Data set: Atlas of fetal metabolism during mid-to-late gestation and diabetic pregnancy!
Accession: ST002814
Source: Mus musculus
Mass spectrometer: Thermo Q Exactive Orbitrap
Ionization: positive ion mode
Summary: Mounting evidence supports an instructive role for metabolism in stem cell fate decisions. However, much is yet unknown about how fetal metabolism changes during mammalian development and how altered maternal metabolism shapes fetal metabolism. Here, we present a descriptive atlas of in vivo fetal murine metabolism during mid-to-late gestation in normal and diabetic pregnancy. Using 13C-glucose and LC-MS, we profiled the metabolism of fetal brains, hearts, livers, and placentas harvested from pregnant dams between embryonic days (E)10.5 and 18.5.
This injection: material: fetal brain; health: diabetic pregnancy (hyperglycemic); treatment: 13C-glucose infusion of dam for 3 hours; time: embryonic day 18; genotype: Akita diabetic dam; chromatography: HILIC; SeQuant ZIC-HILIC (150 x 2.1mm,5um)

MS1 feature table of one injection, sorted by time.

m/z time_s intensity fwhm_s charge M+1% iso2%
320.108 586 2.6e4 19 - - -
649.928 586 2.0e4 22 - - -
238.179 586 1.5e4 262 - - -
271.225 586 9.8e3 58 - - -
169.085 586 9.4e3 61 - - -
114.091 589 1.8e5 260 1 8 -
276.154 589 6.0e4 25 - - -
386.230 589 4.1e4 19 - - -
212.050 589 3.1e4 55 - - -
304.160 589 2.8e4 16 - - -
176.141 589 1.6e4 16 - - -
488.162 592 1.4e5 16 1 20 -
812.090 592 1.1e5 16 1 32 -
400.242 592 9.6e4 435 - - -
350.154 592 9.3e4 19 - - -
133.124 592 9.1e4 25 - - -
228.195 592 6.5e4 560 - - -
834.062 592 6.2e4 16 1 45 -
828.587 592 6.1e4 57 - - -
612.177 592 4.8e4 19 - - -
565.125 592 4.0e4 13 - - -
265.055 592 3.2e4 32 - - -
587.107 592 2.9e4 13 - - -
196.080 592 2.6e4 230 - - -
932.035 592 2.0e4 13 - - -
360.148 592 2.0e4 25 - - -
828.920 592 1.6e4 54 - - -
655.167 592 1.4e4 13 - - -
167.106 592 1.2e4 128 - - -
264.158 592 1.2e4 57 - - -
151.086 592 1.0e4 164 - - -
322.123 596 1.3e5 19 - - -
446.115 596 9.2e4 19 - - -
158.044 596 8.3e4 19 - - -
88.039 596 7.9e4 19 - - -
424.154 596 7.5e4 16 - - -
547.162 596 5.6e4 16 - - -
309.109 596 4.8e4 19 - - -
70.241 596 4.6e4 13 - - -
269.076 596 4.5e4 16 - - -
76.273 596 3.9e4 19 - - -
394.144 596 3.5e4 19 - - -
241.080 596 3.4e4 16 - - -
363.149 596 2.3e4 16 - - -
451.165 596 2.3e4 16 - - -
452.149 596 2.0e4 13 - - -
128.070 596 1.9e4 54 - - -
257.168 596 1.7e4 265 - - -
192.050 599 9.7e4 16 - - -
290.097 599 6.6e4 25 - - -
212.131 599 6.2e4 46 - - -
187.000 599 5.9e4 22 - - -
349.060 599 4.5e4 16 - - -
368.093 599 3.0e4 16 - - -
204.026 599 2.5e4 19 - - -
710.933 599 2.3e4 44 - - -
447.037 599 2.3e4 13 - - -
217.081 599 1.7e4 31 - - -
425.043 599 1.4e4 28 - - -
153.090 599 9.4e3 69 - - -
212.059 602 1.1e5 60 - - -
146.980 602 3.7e4 236 - - -
340.079 602 2.3e4 19 - - -
426.005 602 2.1e4 13 - - -
190.010 602 1.7e4 13 - - -
432.236 602 1.5e4 157 - - -
206.054 602 1.4e4 38 - - -
224.127 602 1.4e4 114 - - -
291.081 605 1.3e5 16 - - -
212.010 605 6.4e4 66 - - -
917.246 605 5.1e4 16 - - -
212.074 605 4.5e4 53 - - -
554.139 605 3.9e4 25 - - -
313.063 605 3.2e4 16 - - -
212.122 605 2.6e4 16 - - -
439.209 605 1.9e4 19 - - -
753.659 605 1.6e4 16 - - -
384.219 605 1.3e4 119 - - -
712.079 605 1.1e4 19 - - -
669.076 608 1.4e5 16 1 36 48
238.037 608 1.1e5 19 - - -
308.587 608 8.0e4 13 - - -
613.197 608 6.7e4 16 - - -
146.165 608 6.2e4 19 - - -
399.143 608 5.8e4 25 - - -
919.231 608 4.3e4 13 2 107 -
613.223 608 3.0e4 13 - - -
484.114 608 2.9e4 16 - - -
143.081 608 2.2e4 317 - - -
571.564 608 2.2e4 19 - - -
519.177 608 1.6e4 26 - - -
218.149 608 1.3e4 25 - - -
186.112 608 1.3e4 157 - - -
174.127 608 1.2e4 93 - - -
202.107 608 1.2e4 98 - - -
370.232 608 1.2e4 19 - - -
89.071 608 1.1e4 140 - - -
170.128 608 9.7e3 30 - - -
309.164 612 1.3e5 22 1 19 -
250.050 612 1.2e5 25 - - -
212.118 612 6.0e4 29 - - -
651.109 612 5.2e4 19 1 38 -
824.243 612 5.2e4 19 1 29 -
930.220 612 4.5e4 13 2 82 -
212.077 612 3.7e4 36 - - -
70.570 612 2.5e4 19 - - -
153.287 612 2.3e4 13 - - -
754.175 612 2.1e4 19 - - -
749.077 612 1.5e4 19 - - -
284.052 612 1.5e4 20 - - -
625.138 612 1.4e4 13 - - -
253.179 612 9.6e3 36 - - -
355.017 615 1.5e5 19 - - -
537.097 615 7.8e4 19 2 50 -
746.095 615 7.7e4 23 1 30 -
277.102 615 7.4e4 16 - - -
590.087 615 7.2e4 19 1 19 -
372.044 615 6.1e4 16 - - -
212.072 615 4.8e4 22 - - -
657.121 615 3.4e4 22 - - -
212.135 615 3.3e4 25 - - -
394.187 615 1.1e4 71 - - -
183.101 615 1.1e4 529 - - -
273.147 618 1.3e5 30 - - -
375.222 618 8.7e4 16 - - -
188.115 618 7.2e4 20 - - -
301.151 618 6.8e4 20 - - -
382.199 618 6.0e4 32 - - -
212.114 618 4.2e4 26 - - -
300.190 618 2.6e4 30 - - -
556.135 618 2.5e4 16 - - -
376.999 618 2.0e4 16 - - -
204.147 618 2.0e4 23 - - -
240.170 618 1.1e4 120 - - -
711.123 621 1.5e5 17 1 24 17
104.078 621 9.2e4 30 - - -
104.095 621 7.6e4 23 - - -
612.125 621 7.1e4 16 - - -
733.105 621 5.8e4 20 1 35 -
245.076 621 4.9e4 17 - - -
104.136 621 3.0e4 40 - - -
104.118 624 1.0e5 17 - - -
104.111 624 9.8e4 24 - - -
104.080 624 7.7e4 17 - - -
104.096 624 6.4e4 24 - - -
249.071 624 5.4e4 20 - - -
104.113 624 2.5e4 40 - - -
285.068 624 2.1e4 14 - - -
206.151 624 1.7e4 34 - - -
351.138 624 1.4e4 14 - - -
388.108 624 1.2e4 20 - - -
248.075 628 8.5e4 21 - - -
142.938 628 8.1e4 17 - - -
397.101 628 2.4e4 21 - - -
164.008 628 2.3e4 124 - - -
244.022 628 2.0e4 14 - - -
148.096 628 1.8e4 164 - - -
176.961 628 1.6e4 21 - - -
198.943 628 1.3e4 14 - - -
260.000 628 1.3e4 14 - - -
104.119 632 9.5e4 21 - - -
104.103 632 8.3e4 24 - - -
104.102 632 3.1e4 40 - - -
164.920 632 1.9e4 17 - - -
529.984 632 1.4e4 55 - - -
117.102 635 4.2e4 31 - - -
626.901 638 1.5e4 30 - - -
528.922 638 1.4e4 24 - - -
927.995 638 1.3e4 14 - - -
152.055 638 1.1e4 14 - - -
197.153 638 6.5e3 104 - - -
547.969 642 1.8e5 24 1 24 15
506.956 642 1.2e5 27 - - -
523.969 642 1.1e5 27 1 21 9
506.941 642 6.7e4 24 1 28 27
466.011 642 5.4e4 24 - - -
265.111 642 4.6e4 38 1 17 -
564.996 642 4.3e4 27 1 25 -
563.947 642 3.2e4 24 - - -
524.953 642 3.1e4 27 - - -
528.940 642 2.7e4 34 - - -
569.951 642 2.5e4 27 - - -
205.129 642 2.5e4 24 - - -
541.980 642 2.2e4 24 - - -
604.917 642 1.7e4 27 - - -
194.037 642 1.7e4 14 - - -
990.911 642 1.3e4 14 - - -
215.076 642 1.0e4 14 - - -
211.847 642 1.0e4 57 - - -
97.028 642 8.7e3 17 - - -
568.917 642 8.1e3 17 - - -
318.153 642 6.5e3 20 - - -
150.026 642 5.8e3 21 - - -
212.068 645 1.6e5 20 - - -
211.064 645 1.5e5 20 - - -
218.025 645 1.2e5 21 - - -
213.070 645 8.0e4 20 - - -
297.055 645 6.9e4 24 - - -
230.989 645 6.4e4 21 - - -
299.062 645 4.3e4 21 - - -
298.059 645 4.1e4 24 - - -
231.992 645 3.7e4 21 - - -
214.074 645 3.3e4 17 - - -
606.081 645 3.2e4 17 1 63 -
193.034 645 2.5e4 17 - - -
236.997 645 2.4e4 31 - - -
296.096 645 2.4e4 20 - - -
300.065 645 2.1e4 24 - - -
258.036 645 1.9e4 21 - - -
609.091 645 1.8e4 17 - - -
608.088 645 1.7e4 21 - - -
257.033 645 1.7e4 21 - - -
233.999 645 1.5e4 21 - - -
147.028 645 1.4e4 17 - - -
270.180 645 1.4e4 101 - - -
298.103 645 1.3e4 17 - - -
274.039 645 1.3e4 17 - - -
297.099 645 1.2e4 14 - - -
160.133 645 9.9e3 104 - - -
561.967 645 9.5e3 24 - - -
718.035 645 8.6e3 24 - - -
546.936 645 7.4e3 17 - - -
280.017 645 7.3e3 17 - - -
353.205 645 7.1e3 34 - - -
259.039 645 7.0e3 17 - - -
264.070 649 5.5e4 17 - - -
219.029 649 4.6e4 21 - - -
232.996 649 3.7e4 21 - - -
368.039 649 2.9e4 21 - - -
256.029 649 2.5e4 24 - - -
239.004 649 1.5e4 27 - - -
220.032 649 1.4e4 17 - - -
278.011 649 1.4e4 31 - - -
238.001 649 1.3e4 31 - - -
385.066 649 1.1e4 13 - - -
317.153 649 7.7e3 31 - - -
299.053 649 7.4e3 17 - - -
284.195 649 7.3e3 38 - - -
236.112 649 7.2e3 118 - - -
122.060 649 7.1e3 24 - - -
314.178 649 6.9e3 27 - - -
92.071 649 6.9e3 114 - - -
286.052 652 2.5e4 17 - - -
243.025 652 1.3e4 24 - - -
225.015 652 1.0e4 21 - - -
218.149 652 8.4e3 14 - - -
216.122 652 8.3e3 87 - - -
206.102 652 8.1e3 114 - - -
359.032 652 8.1e3 17 - - -
209.128 652 7.9e3 24 - - -
118.090 652 7.8e3 28 - - -
406.144 655 9.5e4 13 - - -
347.022 655 3.5e4 27 - - -
342.005 655 3.2e4 31 - - -
343.008 655 3.1e4 31 - - -
250.037 655 2.4e4 52 - - -
345.015 655 1.4e4 24 - - -
369.004 655 1.2e4 31 - - -
365.993 655 1.2e4 34 - - -
364.990 655 1.1e4 34 - - -
360.035 655 8.6e3 13 - - -
827.752 655 6.8e3 28 - - -
322.991 659 3.4e4 31 1 29 25
344.012 659 3.3e4 31 - - -
189.188 659 2.6e4 18 - - -
243.136 659 2.4e4 171 - - -
507.960 659 1.7e4 41 - - -
363.987 659 1.3e4 28 - - -
233.149 659 1.3e4 14 - - -
326.001 659 1.1e4 21 - - -
346.018 659 8.9e3 17 - - -
232.117 659 8.8e3 111 - - -
154.086 659 7.1e3 34 - - -
86.060 662 1.1e5 34 - - -
505.958 662 7.1e4 24 - - -
546.985 662 4.0e4 24 1 25 -
522.986 662 3.2e4 24 - - -
505.973 662 3.0e4 28 - - -
527.938 662 2.8e4 28 - - -
190.156 662 2.6e4 24 - - -
527.032 662 2.5e4 17 - - -
372.033 662 2.0e4 21 - - -
603.934 662 1.3e4 21 - - -
144.138 662 1.1e4 35 - - -
200.183 662 1.0e4 121 - - -
146.117 662 7.4e3 28 - - -
241.085 662 7.2e3 76 - - -
331.001 662 6.0e3 55 - - -
306.074 666 1.2e5 21 - - -
306.092 666 1.0e5 21 - - -
298.186 666 8.4e4 34 1 14 -
328.073 666 4.5e4 21 - - -
189.150 666 3.6e4 24 - - -
175.143 666 3.1e4 28 - - -
402.225 666 1.7e4 17 - - -
189.166 666 1.5e4 21 - - -
328.056 666 1.2e4 14 - - -
189.148 666 1.2e4 58 - - -
225.122 666 9.5e3 114 - - -
330.201 666 9.1e3 80 - - -
112.050 666 8.5e3 52 - - -
464.079 670 6.0e4 17 - - -
465.083 670 3.2e4 17 - - -
466.086 670 2.8e4 14 1 50 -
212.124 670 2.7e4 17 - - -
387.138 670 1.6e4 31 - - -
133.056 670 1.3e4 24 - - -
157.085 670 8.7e3 111 - - -
213.120 670 8.6e3 14 - - -
112.087 673 1.7e5 70 1 6 -
136.107 673 5.5e4 28 - - -
344.183 673 5.3e4 25 - - -
424.100 673 4.6e4 17 1 26 -
155.078 673 3.3e4 28 - - -
163.107 673 2.5e4 28 - - -
134.094 673 2.0e4 24 - - -
137.110 673 1.8e4 24 - - -
177.060 673 1.1e4 21 - - -
452.010 673 1.0e4 14 - - -
70.066 673 9.9e3 21 - - -
161.103 673 9.2e3 17 - - -
142.122 673 8.4e3 107 - - -
133.092 676 1.3e4 24 - - -
119.081 676 9.8e3 14 - - -
133.115 676 9.7e3 20 - - -
185.990 676 8.5e3 77 - - -
187.096 676 8.2e3 114 - - -
244.032 676 7.9e3 17 - - -
218.983 680 2.0e4 118 - - -
133.113 680 1.1e4 17 - - -
158.921 680 9.8e3 77 - - -
260.009 680 8.6e3 73 - - -
139.111 680 6.6e3 20 - - -
200.200 680 5.5e3 28 - - -
142.948 683 8.5e4 90 - - -
220.924 683 1.9e4 80 - - -
340.018 683 1.8e4 14 - - -
201.972 683 1.7e4 76 - - -
242.998 683 1.6e4 83 - - -
332.052 683 1.2e4 80 - - -
262.906 683 1.1e4 66 - - -
240.924 683 1.0e4 80 - - -
369.248 687 1.4e5 31 1 19 -
203.006 687 3.8e4 94 - - -
988.525 687 2.7e4 14 - - -
330.071 687 1.2e4 118 - - -
184.133 687 8.5e3 70 - - -
180.903 687 7.9e3 20 - - -
147.168 687 6.5e3 14 - - -
239.148 687 6.3e3 17 - - -
186.185 687 5.6e3 25 - - -
341.002 690 1.4e5 28 - - -
362.983 690 7.4e4 28 - - -
100.112 690 3.6e4 52 - - -
384.965 690 1.8e4 35 - - -
406.144 690 1.7e4 14 - - -
933.944 690 1.2e4 56 - - -
165.070 690 9.4e3 94 - - -
314.178 690 6.5e3 31 - - -
198.943 690 6.0e3 25 - - -
118.050 690 5.5e3 45 - - -
598.065 694 1.3e5 21 1 33 20
358.028 694 1.2e5 21 - - -
603.022 694 3.5e4 21 1 30 -
601.075 694 2.4e4 17 1 54 -
422.034 694 1.5e4 21 - - -
604.085 694 1.5e4 17 - - -
625.003 694 1.4e4 17 - - -
198.096 694 5.4e3 21 - - -
104.082 694 5.2e3 39 - - -
357.248 697 1.3e5 28 1 18 -
179.128 697 1.1e5 14 - - -
185.128 697 8.3e4 14 - - -
405.008 697 3.3e4 21 - - -
988.764 697 1.5e4 59 - - -
933.773 697 1.3e4 35 - - -
317.153 697 6.0e3 17 - - -
212.090 700 1.7e5 35 - - -
144.101 700 3.1e4 39 - - -
161.135 700 2.1e4 21 - - -
161.150 700 2.0e4 24 - - -
988.881 700 1.4e4 39 - - -
243.157 700 1.4e4 24 - - -
164.128 700 1.4e4 24 - - -
218.149 700 1.1e4 21 - - -
161.183 700 1.0e4 24 - - -
157.028 700 1.0e4 101 - - -
156.990 700 9.3e3 66 - - -
116.107 700 8.0e3 32 - - -
113.071 700 6.9e3 52 - - -
284.196 700 6.8e3 28 - - -
421.320 700 6.3e3 46 - - -
372.214 704 1.5e5 21 1 14 -
183.110 704 6.0e4 24 - - -
563.975 704 5.4e4 32 1 22 16
545.978 704 3.6e4 24 - - -
562.991 704 3.5e4 28 - - -
586.991 704 2.9e4 32 1 30 -
988.703 704 2.6e4 39 - - -
205.092 704 2.4e4 24 - - -
